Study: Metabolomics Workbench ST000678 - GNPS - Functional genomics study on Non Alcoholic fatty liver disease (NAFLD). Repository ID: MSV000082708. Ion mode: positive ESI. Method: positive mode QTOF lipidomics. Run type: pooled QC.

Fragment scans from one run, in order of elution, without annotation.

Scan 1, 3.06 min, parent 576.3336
119.084 = 21
133.065 = 5
243.102 = 3
263.127 = 7
307.125 = 4
397.197 = 11
411.169 = 4
411.197 = 3
531.274 = 100
576.332 = 67

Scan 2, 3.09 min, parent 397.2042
88.119 = 5
119.088 = 20
133.064 = 5
133.072 = 5
135.084 = 11
173.040 = 7
223.153 = 4
263.125 = 13
380.272 = 22
397.201 = 100

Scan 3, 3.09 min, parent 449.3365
59.062 = 55
117.009 = 1
179.013 = 1
243.022 = 2
341.305 = 3
367.283 = 16
389.253 = 5
414.335 = 1
414.358 = 4
449.336 = 100

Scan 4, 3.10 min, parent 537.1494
59.064 = 7
282.059 = 24
326.959 = 5
355.074 = 65
371.097 = 17
416.036 = 18
477.181 = 6
477.247 = 100
479.198 = 13
537.154 = 10

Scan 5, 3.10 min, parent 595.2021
59.062 = 8
59.066 = 11
301.143 = 5
317.084 = 4
317.114 = 100
317.166 = 13
457.343 = 6
513.301 = 7
537.232 = 5
551.260 = 7

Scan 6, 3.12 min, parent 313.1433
91.054 = 92
110.062 = 5
149.023 = 100
205.084 = 26
212.120 = 4
239.075 = 15
281.245 = 6
296.123 = 4
296.203 = 8
313.146 = 71

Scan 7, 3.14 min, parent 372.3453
59.063 = 6
88.078 = 7
106.088 = 11
129.058 = 6
241.195 = 6
283.260 = 6
311.291 = 8
327.085 = 12
355.107 = 34
372.346 = 100

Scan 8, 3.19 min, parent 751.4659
219.174 = 7
406.299 = 4
442.202 = 4
548.238 = 4
566.267 = 2
604.301 = 5
622.314 = 2
689.504 = 4
691.500 = 14
751.466 = 100

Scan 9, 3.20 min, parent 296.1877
121.028 = 3
149.023 = 100
205.085 = 17
279.160 = 20

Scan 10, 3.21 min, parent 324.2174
113.063 = 14
149.020 = 100
205.082 = 43
205.096 = 19
223.108 = 36
223.143 = 7
240.133 = 10
279.155 = 87
279.169 = 40
307.254 = 18

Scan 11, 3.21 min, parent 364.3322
57.073 = 4
149.021 = 5
254.259 = 5
255.259 = 13
323.225 = 83
327.288 = 6
328.291 = 8
329.295 = 100
347.308 = 74
364.331 = 17

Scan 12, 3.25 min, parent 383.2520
133.103 = 1
273.267 = 1
291.267 = 2
301.141 = 10
322.212 = 1
323.226 = 100
324.230 = 4
341.240 = 2
365.315 = 4
383.253 = 66

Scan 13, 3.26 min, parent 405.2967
323.227 = 16
345.219 = 2
364.249 = 2
405.298 = 100

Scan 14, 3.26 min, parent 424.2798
237.147 = 7
273.265 = 1
315.272 = 2
323.226 = 100
341.243 = 3
364.256 = 3
383.247 = 11
383.285 = 3
407.319 = 1
424.282 = 20

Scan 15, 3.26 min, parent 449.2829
59.062 = 100
104.993 = 6
307.251 = 8
315.226 = 7
367.281 = 70
389.260 = 51
405.261 = 8
408.341 = 7
432.190 = 3
449.287 = 22

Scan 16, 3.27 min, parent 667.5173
301.141 = 3
309.211 = 18
309.239 = 1
323.226 = 37
341.231 = 2
383.253 = 5
607.405 = 2
607.500 = 44
609.388 = 1
667.519 = 100

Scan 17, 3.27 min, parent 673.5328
329.243 = 99
367.279 = 20
389.266 = 9
468.357 = 2
532.397 = 3
613.505 = 32
631.511 = 2
631.530 = 3
638.491 = 5
673.534 = 100

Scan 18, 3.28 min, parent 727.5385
301.136 = 2
309.212 = 11
323.227 = 23
383.241 = 8
443.271 = 25
607.496 = 23
664.429 = 6
667.520 = 100
683.416 = 4
727.544 = 13

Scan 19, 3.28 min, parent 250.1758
124.085 = 2
149.072 = 4
162.104 = 4
166.135 = 12
171.137 = 3
208.105 = 3
208.175 = 20
208.187 = 6
233.139 = 7
250.178 = 100

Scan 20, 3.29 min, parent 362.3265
95.086 = 2
97.102 = 3
253.255 = 18
271.272 = 4
277.220 = 4
302.138 = 2
327.289 = 100
344.305 = 5
345.303 = 66
362.327 = 25

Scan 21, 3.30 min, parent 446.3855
59.063 = 41
60.067 = 6
323.222 = 8
397.333 = 4
405.227 = 100
405.306 = 11
405.327 = 5
411.198 = 4
411.308 = 8
411.344 = 5

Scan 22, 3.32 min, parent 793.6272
136.042 = 6
221.178 = 5
250.181 = 3
266.171 = 4
408.295 = 100
522.455 = 3
711.466 = 3
730.446 = 5
775.530 = 5
793.629 = 13

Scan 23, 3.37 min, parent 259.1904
98.975 = 53
129.056 = 11
158.011 = 100
158.100 = 8
199.038 = 22
200.125 = 22
203.155 = 6
217.101 = 13
218.076 = 3
242.118 = 10

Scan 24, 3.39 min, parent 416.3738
117.052 = 11
129.056 = 5
175.016 = 5
339.292 = 33
356.267 = 9
381.302 = 74
381.341 = 5
399.321 = 13
399.341 = 17
416.373 = 100

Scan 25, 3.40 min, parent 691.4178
301.141 = 29
413.266 = 100
691.419 = 34

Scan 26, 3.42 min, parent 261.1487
98.974 = 49
98.981 = 33
99.978 = 76
158.994 = 64
160.003 = 100
160.035 = 29
200.011 = 16
200.028 = 24
201.051 = 48
226.143 = 13

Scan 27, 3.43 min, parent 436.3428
113.130 = 3
149.022 = 41
167.032 = 9
261.148 = 4
279.163 = 7
377.132 = 4
383.328 = 3
391.283 = 57
419.373 = 3
436.343 = 100

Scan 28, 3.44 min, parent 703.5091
59.060 = 1
89.059 = 2
133.082 = 3
177.115 = 3
301.132 = 13
301.151 = 4
643.310 = 9
662.303 = 22
694.981 = 4
703.505 = 100

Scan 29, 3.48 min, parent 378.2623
100.113 = 100
217.048 = 9
232.956 = 9
256.959 = 8
257.965 = 20
277.139 = 6
284.973 = 6
343.272 = 11
361.166 = 12
361.335 = 14

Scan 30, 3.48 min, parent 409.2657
149.022 = 78
150.026 = 41
167.033 = 14
168.037 = 8
279.164 = 6
280.162 = 8
317.282 = 9
349.242 = 22
391.301 = 4
392.287 = 100

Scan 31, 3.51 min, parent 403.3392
59.064 = 6
97.103 = 2
119.068 = 3
302.138 = 3
357.365 = 2
367.344 = 4
368.328 = 2
385.335 = 100
386.329 = 7
403.341 = 57

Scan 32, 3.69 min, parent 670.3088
329.096 = 2
541.152 = 10
597.217 = 23
653.283 = 100
670.307 = 24

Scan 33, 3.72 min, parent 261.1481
98.975 = 100
99.978 = 32
140.001 = 39
141.005 = 18
158.996 = 33
159.034 = 17
160.003 = 40
160.036 = 21
201.024 = 17
201.059 = 20

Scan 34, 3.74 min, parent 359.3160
59.062 = 10
256.961 = 9
298.951 = 8
301.140 = 89
318.005 = 20
341.305 = 99
341.365 = 20
342.098 = 100
342.171 = 8
359.312 = 62

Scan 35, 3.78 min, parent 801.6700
391.280 = 11
392.294 = 5
393.273 = 4
393.287 = 8
394.292 = 5
401.339 = 100
411.250 = 13
413.262 = 9
783.544 = 7
801.672 = 25

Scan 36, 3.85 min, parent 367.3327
88.113 = 100
89.116 = 36
133.103 = 7
159.115 = 5
219.200 = 4
280.100 = 6
280.157 = 4
301.133 = 4
322.311 = 9
367.335 = 92

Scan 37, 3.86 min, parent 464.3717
74.097 = 47
149.028 = 3
278.125 = 5
391.290 = 5
423.320 = 21
447.109 = 5
447.277 = 7
447.294 = 6
447.323 = 4
464.375 = 100

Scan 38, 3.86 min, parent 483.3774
89.060 = 5
133.087 = 8
270.279 = 33
340.219 = 3
349.248 = 21
363.255 = 6
423.290 = 12
423.353 = 5
474.867 = 32
483.377 = 100

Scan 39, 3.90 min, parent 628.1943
223.063 = 25
267.000 = 17
281.052 = 17
341.019 = 17
355.071 = 87
371.101 = 100
429.091 = 15
445.118 = 33
593.163 = 9
628.194 = 84

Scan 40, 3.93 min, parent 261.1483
98.975 = 100
99.978 = 43
140.001 = 30
141.003 = 27
158.988 = 23
160.001 = 35
160.037 = 33
200.020 = 24
201.065 = 24
261.146 = 54

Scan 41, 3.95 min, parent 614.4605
177.091 = 100
279.168 = 19
303.137 = 17
336.128 = 37
439.338 = 32
467.374 = 31
489.055 = 22
579.113 = 34
579.473 = 46
597.482 = 21

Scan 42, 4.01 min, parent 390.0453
71.087 = 4
88.112 = 8
147.066 = 21
149.021 = 100
167.032 = 25
167.042 = 8
263.108 = 21
279.160 = 59
355.271 = 24
355.282 = 8

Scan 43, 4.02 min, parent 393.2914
71.087 = 5
149.023 = 100
150.026 = 95
151.028 = 60
167.033 = 11
168.036 = 13
169.038 = 10
280.161 = 7
281.164 = 12
393.290 = 51

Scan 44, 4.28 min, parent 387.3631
161.129 = 8
173.130 = 15
175.146 = 3
215.147 = 5
277.263 = 3
287.275 = 6
327.068 = 9
327.091 = 3
369.358 = 5
387.360 = 100

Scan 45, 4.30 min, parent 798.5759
149.023 = 5
167.032 = 2
184.072 = 11
279.158 = 3
391.284 = 31
639.495 = 1
657.506 = 2
780.521 = 3
780.569 = 1
798.564 = 100

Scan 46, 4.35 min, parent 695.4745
59.062 = 1
163.111 = 2
184.072 = 1
219.174 = 49
566.322 = 2
580.537 = 14
622.388 = 2
639.324 = 1
678.462 = 1
695.476 = 100

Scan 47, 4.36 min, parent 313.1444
91.056 = 73
100.078 = 2
116.110 = 4
149.023 = 100
205.085 = 30
212.135 = 3
239.070 = 3
296.200 = 4
296.222 = 3
313.145 = 63

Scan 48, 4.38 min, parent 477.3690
59.063 = 26
86.073 = 4
229.003 = 3
310.139 = 3
310.285 = 3
391.296 = 3
394.206 = 5
403.188 = 5
403.216 = 2
477.368 = 100

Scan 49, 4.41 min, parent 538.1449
207.031 = 48
223.062 = 83
281.050 = 100
297.079 = 17
299.064 = 24
415.025 = 5
503.102 = 10
521.095 = 14
521.120 = 34
538.143 = 31

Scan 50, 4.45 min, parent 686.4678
113.131 = 2
149.022 = 32
167.033 = 11
205.085 = 8
261.147 = 3
279.158 = 36
391.284 = 100
408.307 = 4
545.460 = 4
686.472 = 27

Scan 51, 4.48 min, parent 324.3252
86.097 = 1
149.022 = 21
181.061 = 1
205.084 = 10
223.109 = 1
279.160 = 19
282.184 = 1
289.182 = 1
306.221 = 1
324.326 = 100

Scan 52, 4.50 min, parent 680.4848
184.073 = 18
274.097 = 14
313.276 = 29
343.351 = 33
495.260 = 22
506.488 = 14
607.373 = 23
607.397 = 13
663.458 = 100
668.563 = 14

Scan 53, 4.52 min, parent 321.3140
84.079 = 4
149.028 = 10
151.084 = 4
219.186 = 3
238.129 = 5
238.150 = 13
279.155 = 5
303.155 = 7
303.307 = 21
321.316 = 100

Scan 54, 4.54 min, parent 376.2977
57.071 = 15
256.975 = 16
267.269 = 76
316.026 = 23
341.198 = 30
341.297 = 40
341.314 = 74
359.289 = 18
359.323 = 100
359.357 = 37

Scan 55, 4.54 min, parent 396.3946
59.063 = 91
88.115 = 1
118.087 = 2
118.120 = 2
295.199 = 6
321.312 = 7
338.350 = 8
351.341 = 2
379.353 = 4
396.393 = 100

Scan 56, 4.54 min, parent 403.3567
59.062 = 17
125.108 = 9
159.114 = 9
185.076 = 9
278.173 = 9
367.338 = 24
367.363 = 8
385.342 = 92
386.338 = 8
403.361 = 100

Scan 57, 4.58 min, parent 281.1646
121.030 = 3
122.034 = 5
123.036 = 3
149.023 = 59
150.026 = 86
151.028 = 100
205.080 = 4
206.087 = 7
207.090 = 17
281.165 = 36

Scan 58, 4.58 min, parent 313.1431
59.064 = 4
65.040 = 3
91.055 = 66
149.022 = 100
161.129 = 2
170.119 = 3
205.084 = 31
212.125 = 4
239.070 = 14
296.313 = 2

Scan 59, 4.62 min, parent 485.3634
59.065 = 1
71.059 = 1
88.115 = 4
216.085 = 3
425.307 = 2
425.330 = 6
450.420 = 5
468.354 = 4
485.359 = 100

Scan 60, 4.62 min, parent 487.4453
59.063 = 25
97.073 = 19
97.082 = 12
301.133 = 6
367.285 = 14
427.247 = 11
452.452 = 4
470.276 = 16
470.385 = 12
487.440 = 100

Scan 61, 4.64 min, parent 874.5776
59.064 = 12
184.068 = 13
489.273 = 21
575.503 = 100
603.535 = 55
603.557 = 12
605.560 = 11
816.564 = 12
856.504 = 22
856.586 = 49

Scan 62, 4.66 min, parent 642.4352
385.298 = 8
512.189 = 6
513.202 = 11
568.260 = 6
569.262 = 12
621.313 = 6
624.323 = 5
625.322 = 100
625.413 = 15
642.442 = 5

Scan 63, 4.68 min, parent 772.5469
184.073 = 11
587.484 = 1
589.471 = 2
613.478 = 1
621.303 = 1
631.503 = 1
713.465 = 3
738.522 = 1
754.531 = 13
772.549 = 100

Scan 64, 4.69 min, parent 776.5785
184.072 = 15
185.075 = 1
617.522 = 1
635.515 = 1
758.562 = 26
776.578 = 100

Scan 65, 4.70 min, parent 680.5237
59.063 = 39
184.073 = 7
335.179 = 4
453.118 = 5
509.185 = 22
565.247 = 20
621.311 = 100
622.315 = 5
678.199 = 4
680.522 = 8

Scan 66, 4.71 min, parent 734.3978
114.093 = 4
184.072 = 33
339.297 = 4
509.186 = 7
575.502 = 18
593.512 = 13
621.309 = 100
716.513 = 4
716.538 = 4
734.392 = 86

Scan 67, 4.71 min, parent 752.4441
86.099 = 2
132.113 = 2
132.139 = 53
184.074 = 8
185.076 = 2
611.477 = 2
611.512 = 1
621.323 = 2
735.242 = 1
752.445 = 100

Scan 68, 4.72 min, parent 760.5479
139.122 = 3
140.120 = 2
184.073 = 14
437.328 = 1
575.493 = 1
601.517 = 15
619.516 = 3
719.278 = 13
742.537 = 30
760.552 = 100

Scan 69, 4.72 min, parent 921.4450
301.141 = 16
643.293 = 100
921.448 = 66

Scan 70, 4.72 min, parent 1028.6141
335.177 = 1
391.282 = 2
509.186 = 4
565.247 = 6
621.312 = 100
638.338 = 37
1028.613 = 17

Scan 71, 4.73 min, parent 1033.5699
412.418 = 3
413.266 = 40
413.414 = 3
643.290 = 78
1033.568 = 100

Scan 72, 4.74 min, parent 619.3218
431.148 = 9
478.426 = 100

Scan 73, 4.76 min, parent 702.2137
184.074 = 11
223.064 = 11
281.052 = 12
341.019 = 21
355.071 = 49
371.102 = 51
429.089 = 38
445.120 = 38
667.181 = 13
702.216 = 100

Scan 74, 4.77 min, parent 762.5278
184.073 = 56
309.246 = 10
311.259 = 79
337.273 = 73
339.289 = 15
577.520 = 13
603.498 = 62
621.482 = 9
744.531 = 100
745.504 = 49

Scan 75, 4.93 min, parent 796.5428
184.071 = 1
264.265 = 1
518.487 = 4
536.505 = 3
613.482 = 12
655.519 = 1
698.554 = 14
716.561 = 4
737.470 = 14
796.547 = 100

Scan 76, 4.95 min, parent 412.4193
59.062 = 19
88.113 = 7
324.330 = 8
377.296 = 4
394.399 = 9
394.423 = 9
395.286 = 11
395.374 = 6
395.394 = 15
412.414 = 100

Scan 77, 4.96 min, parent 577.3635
166.051 = 8
196.055 = 7
232.082 = 13
264.265 = 42
274.088 = 69
292.100 = 25
292.123 = 7
502.490 = 24
520.508 = 100
577.370 = 23

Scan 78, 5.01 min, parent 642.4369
105.071 = 7
385.288 = 2
385.311 = 2
505.360 = 3
589.492 = 3
607.400 = 2
607.493 = 2
607.526 = 2
625.411 = 100
642.439 = 60

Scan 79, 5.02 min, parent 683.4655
59.061 = 4
59.069 = 1
500.492 = 2
511.190 = 4
623.273 = 3
623.305 = 6
623.335 = 6
624.467 = 5
624.507 = 3
683.463 = 100

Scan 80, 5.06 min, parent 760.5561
184.072 = 13
575.500 = 3
601.517 = 38
619.465 = 2
619.525 = 5
675.557 = 2
700.549 = 2
702.505 = 71
742.543 = 32
760.554 = 100

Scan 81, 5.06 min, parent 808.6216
184.072 = 14
478.337 = 3
496.340 = 5
623.507 = 18
625.488 = 4
638.448 = 2
667.520 = 2
697.531 = 3
750.564 = 100
790.544 = 2

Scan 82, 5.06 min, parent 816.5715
184.073 = 11
631.566 = 2
675.528 = 3
687.391 = 3
697.514 = 3
758.565 = 4
782.584 = 5
798.556 = 13
799.535 = 1
816.573 = 100

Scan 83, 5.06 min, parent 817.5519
163.110 = 5
219.173 = 17
364.185 = 6
470.232 = 9
526.290 = 11
632.335 = 11
688.395 = 45
744.452 = 22
800.521 = 11
817.547 = 100

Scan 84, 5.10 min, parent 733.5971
184.073 = 26
455.318 = 1
548.484 = 1
675.543 = 100
733.591 = 25

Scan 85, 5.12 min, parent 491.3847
59.065 = 24
100.114 = 6
101.105 = 2
165.094 = 3
307.171 = 2
474.231 = 1
474.295 = 1
491.387 = 100

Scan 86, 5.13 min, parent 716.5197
162.955 = 1
184.072 = 11
533.427 = 1
575.467 = 1
657.387 = 10
698.561 = 1
714.191 = 1
716.510 = 100

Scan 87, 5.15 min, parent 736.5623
184.073 = 17
678.505 = 100
736.558 = 25

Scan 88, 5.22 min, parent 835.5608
184.073 = 3
219.175 = 6
308.124 = 4
364.188 = 11
526.296 = 5
575.497 = 3
582.353 = 5
776.582 = 4
777.584 = 37
835.558 = 100

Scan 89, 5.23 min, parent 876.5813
311.258 = 3
339.289 = 2
577.519 = 5
599.504 = 100
603.533 = 2
818.616 = 1
858.598 = 2
859.533 = 16
876.578 = 58

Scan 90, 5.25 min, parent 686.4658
113.136 = 4
149.023 = 33
167.036 = 9
205.085 = 5
261.145 = 5
279.158 = 35
311.271 = 3
391.282 = 88
545.454 = 100
645.290 = 3

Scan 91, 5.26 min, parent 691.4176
184.072 = 16
185.076 = 3
185.088 = 1
186.077 = 1
301.140 = 27
413.263 = 100
494.431 = 1
691.419 = 40

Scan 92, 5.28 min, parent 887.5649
184.072 = 6
627.528 = 9
698.538 = 12
704.517 = 5
810.508 = 9
828.613 = 7
829.564 = 13
829.606 = 5
829.617 = 4
887.570 = 100

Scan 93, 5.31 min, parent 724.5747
184.073 = 4
477.317 = 3
521.432 = 3
540.475 = 10
541.475 = 55
664.459 = 8
665.470 = 100
704.516 = 4
722.255 = 3

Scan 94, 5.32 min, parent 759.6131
184.074 = 29
364.294 = 6
574.492 = 28
600.504 = 7
618.518 = 18
640.460 = 8
699.540 = 64
701.563 = 100
727.501 = 5
741.524 = 8

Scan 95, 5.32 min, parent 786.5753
184.072 = 16
339.291 = 2
601.507 = 2
601.537 = 1
627.531 = 8
645.542 = 24
726.513 = 3
728.523 = 97
768.545 = 6
786.566 = 100

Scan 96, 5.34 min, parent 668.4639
159.079 = 5
253.123 = 5
308.196 = 14
361.272 = 22
527.434 = 5
539.252 = 8
539.281 = 4
595.314 = 54
651.387 = 40
668.464 = 100

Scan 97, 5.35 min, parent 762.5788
184.073 = 15
577.508 = 1
621.546 = 1
704.522 = 100
762.574 = 25

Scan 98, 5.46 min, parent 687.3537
149.022 = 5
150.025 = 2
184.073 = 4
279.158 = 6
309.245 = 2
391.286 = 11
392.293 = 6
545.447 = 4
545.473 = 2
546.458 = 100

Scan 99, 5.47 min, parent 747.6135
184.073 = 25
301.140 = 2
469.372 = 1
575.502 = 11
689.558 = 100
730.539 = 1
747.612 = 23

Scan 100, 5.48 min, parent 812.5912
184.073 = 12
623.501 = 1
625.522 = 3
626.521 = 5
627.525 = 30
754.537 = 100

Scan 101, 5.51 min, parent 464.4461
149.022 = 6
165.090 = 8
236.237 = 6
264.267 = 17
417.321 = 5
429.373 = 100
446.368 = 4
447.353 = 26
447.391 = 9
464.440 = 23

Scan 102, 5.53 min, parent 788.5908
184.073 = 14
599.507 = 1
730.538 = 100
788.592 = 22

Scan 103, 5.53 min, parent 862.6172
184.073 = 11
602.523 = 6
731.548 = 1
804.555 = 100

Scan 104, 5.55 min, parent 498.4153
121.100 = 2
137.098 = 4
165.091 = 66
193.086 = 19
211.096 = 40
372.976 = 9
463.375 = 100
463.413 = 5
463.513 = 2
498.419 = 63

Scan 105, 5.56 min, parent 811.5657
339.289 = 5
340.292 = 4
625.519 = 11
626.522 = 100

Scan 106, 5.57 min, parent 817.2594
184.072 = 15
219.173 = 32
339.288 = 64
340.294 = 48
363.288 = 52
364.292 = 55
730.536 = 100
744.451 = 20
800.554 = 54
817.260 = 25

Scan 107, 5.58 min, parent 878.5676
184.072 = 5
339.289 = 2
536.502 = 3
601.519 = 100
860.609 = 4
861.548 = 16
878.574 = 70

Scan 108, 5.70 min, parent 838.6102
184.072 = 11
653.538 = 3
697.519 = 1
780.554 = 100
838.603 = 31

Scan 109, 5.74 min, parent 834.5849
184.073 = 14
563.359 = 4
576.370 = 2
632.428 = 1
647.453 = 3
649.516 = 23
675.473 = 4
676.453 = 5
703.573 = 1
834.585 = 100

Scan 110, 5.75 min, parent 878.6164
313.274 = 6
601.520 = 100
861.551 = 16

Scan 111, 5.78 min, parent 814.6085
184.073 = 12
629.540 = 4
673.507 = 2
756.555 = 100
814.598 = 35

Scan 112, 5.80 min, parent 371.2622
118.918 = 3
129.054 = 7
136.930 = 5
147.064 = 2
162.947 = 21
222.013 = 3
239.137 = 6
264.266 = 5
362.261 = 30
371.264 = 100

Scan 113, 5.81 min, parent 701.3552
184.071 = 19
285.234 = 1
286.241 = 1
299.253 = 2
559.475 = 11
560.475 = 100

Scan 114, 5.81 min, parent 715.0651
184.073 = 53
542.492 = 13
573.488 = 98
574.493 = 100
666.482 = 30
667.483 = 18
703.579 = 73
704.579 = 72
706.536 = 28
715.067 = 41

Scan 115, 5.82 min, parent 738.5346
311.259 = 11
330.281 = 1
597.488 = 100

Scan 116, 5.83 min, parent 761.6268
184.073 = 20
576.506 = 9
620.479 = 1
685.568 = 1
703.576 = 100
761.622 = 22

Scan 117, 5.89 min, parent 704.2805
86.098 = 1
124.999 = 3
184.073 = 100
185.076 = 20
686.564 = 6
702.336 = 2

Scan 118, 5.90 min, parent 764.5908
184.072 = 16
577.519 = 1
578.524 = 1
579.525 = 7
623.503 = 12
706.537 = 100
